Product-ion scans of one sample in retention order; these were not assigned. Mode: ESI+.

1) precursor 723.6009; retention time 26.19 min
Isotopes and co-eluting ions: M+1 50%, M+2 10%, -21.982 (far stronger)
strong (>30%): 723.599
weak (<5%): 59.061 59.049 483.507 381.381 356.049 193.061 483.185 186.965 88.022

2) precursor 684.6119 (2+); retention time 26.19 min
strong (>30%): 385.329 384.326 105.070 648.638 402.356 382.387 383.390
medium (5-30%): 100.112 131.086 117.070 401.352 384.394 386.341 356.304 366.363 118.050 101.115 145.101 381.382 106.073 132.089 122.096 355.298 95.085 83.085 91.998 118.073 201.164 387.344
weak (<5%): 97.101 69.070 81.070 117.139 442.619 146.104 120.080

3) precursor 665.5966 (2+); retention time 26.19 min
strong (>30%): 381.383 100.112 383.399 647.644
medium (5-30%): 366.372 364.356 117.138 83.085
weak (<5%): 384.325 105.070

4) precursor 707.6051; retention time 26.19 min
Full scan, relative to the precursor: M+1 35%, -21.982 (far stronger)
strong (>30%): 707.606
medium (5-30%): 91.998 121.051 419.777
weak (<5%): 141.031

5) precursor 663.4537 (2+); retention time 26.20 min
strong (>30%): 381.383 495.265 100.112 439.203 551.327
medium (5-30%): 645.627 364.356 383.139 117.138 607.389 57.070 379.370
weak (<5%): 272.565 589.395 685.467 327.077 200.046 274.895 227.273 83.086 107.089 92.234 69.188 57.414 56.834 60.353

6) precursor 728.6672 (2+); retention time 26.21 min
strong (>30%): 384.325 401.352
medium (5-30%): 105.070 386.341 665.590 131.085 355.298 382.383 91.992 117.069 403.366
weak (<5%): 647.633 201.164 187.149 383.388 145.100 324.709 271.751 436.809 382.309 129.706 72.812 142.237 122.097 106.488 322.911 100.827 254.237 187.237 109.030 141.724

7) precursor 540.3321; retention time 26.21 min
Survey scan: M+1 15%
strong (>30%): 91.999 469.377 469.441 339.085 355.295 335.372 236.199 249.054

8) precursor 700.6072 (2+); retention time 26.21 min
strong (>30%): 105.070 386.340 385.328 384.326 401.355
medium (5-30%): 131.086 383.311 402.354 122.096 117.070 106.074 399.336 664.577 417.345 145.100 590.179 120.080 118.073 214.506 381.039 400.327 465.389 208.027 333.797 73.792 76.133 50.171

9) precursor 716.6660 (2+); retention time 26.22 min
strong (>30%): 386.341 384.326 105.070 401.352
medium (5-30%): 403.368 358.310 131.085 355.298 117.070 122.096 667.610 387.344 388.348
weak (<5%): 372.326 101.060 697.578 375.337 145.101 159.116 367.297 350.610 106.073

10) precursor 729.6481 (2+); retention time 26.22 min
strong (>30%): 384.326 412.357 105.070 386.341 401.352
medium (5-30%): 131.086 429.383 385.329 117.070 355.300 145.101 383.331 122.096 403.368 693.630 402.354 387.342 367.297 201.163 187.149 173.133
weak (<5%): 109.101 143.085 81.070 171.116 169.101 95.085 221.356 582.487 143.212 721.023 195.117 332.396 120.080 175.528 174.667

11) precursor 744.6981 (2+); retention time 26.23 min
strong (>30%): 386.341 384.325 105.070 401.352
medium (5-30%): 403.368 60.081 59.060 131.085 117.070 355.299 667.613 122.096 399.338 367.299
weak (<5%): 382.309 145.101 663.576 58.065 187.148 201.163 400.315 59.049 417.348

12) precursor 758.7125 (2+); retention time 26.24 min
strong (>30%): 74.096 414.372 384.327 105.070 401.353
medium (5-30%): 386.341 355.300 131.085 58.065 431.398 117.070 91.992 122.097 697.391
weak (<5%): 122.573 369.320 705.874 103.107 63.505 89.047 64.026 112.161 61.721

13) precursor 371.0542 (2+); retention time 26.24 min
strong (>30%): 195.036 116.968
medium (5-30%): 129.055 111.044 147.065 101.060 71.086 268.950 310.996
weak (<5%): 134.978 184.856 329.005 57.070

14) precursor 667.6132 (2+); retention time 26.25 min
strong (>30%): 386.341 105.070 100.112 384.326 649.651 382.386 384.402
medium (5-30%): 383.392 385.406 131.085 381.384 101.115 117.070 366.366 355.297 117.138 122.096 403.368 367.373 401.352 365.361 95.085 91.998 145.101
weak (<5%): 97.101 118.142 83.086 271.680 69.070 368.380 215.337 173.132

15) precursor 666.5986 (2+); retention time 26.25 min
strong (>30%): 100.112 648.647 382.387 384.402 383.399 381.383
medium (5-30%): 117.139 365.361 367.375 101.115 366.372 364.357 83.085
weak (<5%): 118.142 382.436 384.451 55.054

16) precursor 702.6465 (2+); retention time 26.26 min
strong (>30%): 385.329 384.326 402.355 401.352 105.070
medium (5-30%): 131.085 117.070 666.600 356.301 355.299 358.310 145.101 106.073 132.089 118.073 187.148
weak (<5%): 122.096 367.299 368.302 95.085 173.132 159.116 143.085 201.163

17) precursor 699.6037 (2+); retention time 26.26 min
strong (>30%): 384.326 105.070 401.353 382.310 399.336
medium (5-30%): 131.085 400.365 663.580 122.096 355.298 417.345 117.070 400.313 145.101 173.133 169.102 201.164 159.117 157.101 109.101 215.180 100.112
weak (<5%): 467.999 181.660 184.206 164.124 224.036 145.621 97.102 71.085 396.466 243.142 93.146 58.535

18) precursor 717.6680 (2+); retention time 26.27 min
strong (>30%): 105.070 384.326 401.352 387.345 417.346
medium (5-30%): 131.085 372.326 386.341 399.337 122.096 385.330 117.070 400.321 382.311 402.352 355.300 663.578 404.370 145.101 359.313 81.070 367.299 403.365 384.276 358.310 95.085
weak (<5%): 159.117 173.132 187.149 157.101 681.594 356.303 171.116 365.285 109.101 106.073

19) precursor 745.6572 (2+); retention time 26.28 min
strong (>30%): 384.326 401.352 387.344 105.070 386.340 385.329
medium (5-30%): 665.596 131.086 402.354 404.369 60.081 355.299 403.367 117.070 122.096 145.101 106.073 668.615
weak (<5%): 59.061 159.116 132.088 399.337 157.101 297.218

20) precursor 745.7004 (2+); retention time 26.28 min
strong (>30%): 384.326 401.353 387.345 105.070 386.341 385.328
medium (5-30%): 131.085 402.356 665.592 117.070 403.367 355.298 60.081 404.371 59.060 106.073 668.616 122.096 145.101
weak (<5%): 356.302 173.132 201.163 81.070 132.089 368.302 187.147 213.165 207.876 337.285 210.330 214.486 145.055 55.055 68.060

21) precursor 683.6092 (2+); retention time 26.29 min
strong (>30%): 384.325 382.386 647.635 100.112 383.389 381.383 105.070
medium (5-30%): 401.352 131.085 117.070 365.360 101.115 355.298 364.356 117.138 366.364 145.101 187.148 386.341
weak (<5%): 95.085 367.298 157.101 159.116 83.085 81.070 201.163 55.054 109.101 173.133

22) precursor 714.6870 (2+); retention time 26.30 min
strong (>30%): 386.341 105.070 415.376
medium (5-30%): 414.374 384.324 403.366 385.329 122.096 402.353 106.073 401.351 131.085
weak (<5%): 58.065 117.070

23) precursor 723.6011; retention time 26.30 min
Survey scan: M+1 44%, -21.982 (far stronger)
strong (>30%): 723.599
weak (<5%): 59.061 59.049 318.907 121.110 176.088 578.240 109.919 356.086 70.906 88.993

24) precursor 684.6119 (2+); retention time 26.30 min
strong (>30%): 385.329 384.325 648.638 105.070 383.390 382.386
medium (5-30%): 401.353 402.353 131.085 117.070 100.112 356.302 386.340 384.390 355.299 118.050 145.101 101.115 381.383 132.089 106.073 365.360 367.300 366.363 95.085
weak (<5%): 666.596 83.085 201.164 646.628 702.174 355.851 118.072 84.073 527.502 52.996 67.841

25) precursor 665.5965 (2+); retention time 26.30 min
strong (>30%): 383.399 381.383 100.112 647.644
medium (5-30%): 364.357 366.372 117.139
weak (<5%): 83.085 384.325

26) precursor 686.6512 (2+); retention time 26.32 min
strong (>30%): 387.344 105.070 386.341 385.329 384.325
medium (5-30%): 106.073 131.085 404.370 117.070 402.356 122.096 403.368 401.352 356.301 145.101 355.299
weak (<5%): 132.089 118.073 95.085 187.148

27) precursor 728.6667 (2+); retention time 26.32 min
strong (>30%): 384.325 401.352 105.070 386.341
medium (5-30%): 131.085 117.070 355.299 665.600 145.101 382.385 381.385 483.189 403.368 647.627
weak (<5%): 100.112 168.330 60.081 463.329 193.019 121.186 100.030 79.583 104.990 66.675

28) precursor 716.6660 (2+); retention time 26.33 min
strong (>30%): 386.341 384.325 105.070
medium (5-30%): 401.353 403.367 358.310 131.085 117.070 355.300 387.342 122.096 375.338 372.324 667.613 60.081
weak (<5%): 173.132 145.101 388.347 95.085 106.073

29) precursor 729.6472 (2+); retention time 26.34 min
strong (>30%): 384.326 412.357 105.070 401.352 386.342 131.085
medium (5-30%): 429.384 117.070 385.329 355.297 145.101 383.330 402.354 122.096 173.133 693.628 403.369 215.179 387.342 201.164
weak (<5%): 395.329 159.116 120.080 187.148 143.086 157.101 272.161 109.101 570.206 714.635 83.085 103.284 185.132 174.419 195.187 68.078

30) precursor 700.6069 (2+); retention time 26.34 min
strong (>30%): 105.070 386.342 384.325 385.328 401.362
medium (5-30%): 131.085 383.312 400.339 382.309 122.096 402.353 117.070 145.101 714.672 728.409 403.364 605.532 95.085 98.692 143.085 106.073 88.838 101.629 54.997 127.121 104.889 117.315 88.910 81.741

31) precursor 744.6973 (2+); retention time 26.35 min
strong (>30%): 386.341 384.325 105.070
medium (5-30%): 401.352 403.368 60.081 131.085 59.061 122.096 667.610 355.298 117.070 145.101 399.336
weak (<5%): 382.309 173.132 417.345

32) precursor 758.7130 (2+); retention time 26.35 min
strong (>30%): 74.096 384.325 414.372 105.070 401.351
medium (5-30%): 386.341 58.065 131.086 431.399 117.070 355.298 122.096 403.370 412.358
weak (<5%): 331.933 122.529 398.382 514.400 728.349 356.291 175.112 143.842 354.708 145.602 82.432

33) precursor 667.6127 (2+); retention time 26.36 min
strong (>30%): 105.070 386.341 100.112 649.651 384.326 384.402 383.393 382.387
medium (5-30%): 131.085 385.405 101.115 117.070 117.139 381.383 122.096 367.375 83.086 366.368 365.360 355.298 95.086 145.101
weak (<5%): 386.291 364.354 81.070 97.101 401.358 368.378 118.141 103.102 173.132 69.070

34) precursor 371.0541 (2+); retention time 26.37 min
strong (>30%): 195.036 116.968
medium (5-30%): 129.055 111.044 147.065 101.060 268.949 57.070
weak (<5%): 71.085 329.007 310.996 118.983

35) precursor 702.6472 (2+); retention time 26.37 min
strong (>30%): 385.329 384.326 402.355 105.070 401.352
medium (5-30%): 131.085 117.070 666.600 358.310 356.303 355.299 145.101 106.073 132.089 368.302 122.096
weak (<5%): 118.073 367.299 187.148 375.337 201.163 159.117 95.085 173.132

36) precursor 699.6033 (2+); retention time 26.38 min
strong (>30%): 384.326 105.070 401.352 382.309
medium (5-30%): 399.337 131.085 400.364 417.345 355.299 117.070 145.101 400.318 122.096 663.578 91.991 365.284 681.588 353.284 81.070 187.147 367.298 704.434
weak (<5%): 120.081 272.201 286.217 274.284 319.800 212.587 95.085 68.440 139.634 157.102 101.826 407.744 271.789 68.714

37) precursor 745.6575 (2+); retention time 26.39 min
strong (>30%): 384.325 401.352 387.345 386.342 105.070 385.328
medium (5-30%): 665.595 131.085 355.299 402.356 404.369 117.070 403.367 122.096 60.081 106.073 668.610 59.061 145.101
weak (<5%): 59.049 356.299 722.587 81.070 298.899

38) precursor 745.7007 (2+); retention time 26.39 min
strong (>30%): 384.326 401.353 387.344 105.070 386.342 385.330
medium (5-30%): 131.085 402.356 665.603 60.081 404.370 117.070 122.096 403.366 145.101 355.298 106.073 367.298 91.992 59.060
weak (<5%): 400.351 356.302 668.618 215.178 316.789 428.272 84.007 415.537

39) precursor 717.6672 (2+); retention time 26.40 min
strong (>30%): 105.070 384.326 401.351
medium (5-30%): 417.346 386.340 387.345 385.328 382.309 372.324 122.096 399.335 131.085 355.300 117.070 400.319 681.589 402.356 404.370 359.314 663.579 145.101 173.132 157.101 187.149 143.085 403.366 367.299 159.116 668.613
weak (<5%): 95.085 384.276 358.307 365.282 120.081 109.101 81.070

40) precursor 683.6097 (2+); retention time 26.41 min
strong (>30%): 384.325 382.387 647.635 383.390 100.112 381.383 401.352 105.070
medium (5-30%): 131.085 365.360 117.070 101.115 355.298 145.101 117.139 366.363 364.357 143.086 367.298 386.342
weak (<5%): 83.085 173.132 159.116 122.096 95.085 81.070

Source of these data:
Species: Homo sapiens
Acquired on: Thermo Q Exactive Orbitrap
Preparation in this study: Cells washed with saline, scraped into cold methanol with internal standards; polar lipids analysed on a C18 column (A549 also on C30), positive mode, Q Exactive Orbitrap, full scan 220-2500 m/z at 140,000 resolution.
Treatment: 13C3 serine tracer
Genotype: wild type
Strain: A549
Time: 24 hours
Method: reversed phase C30, positive mode
Material: lung cancer cells
Project: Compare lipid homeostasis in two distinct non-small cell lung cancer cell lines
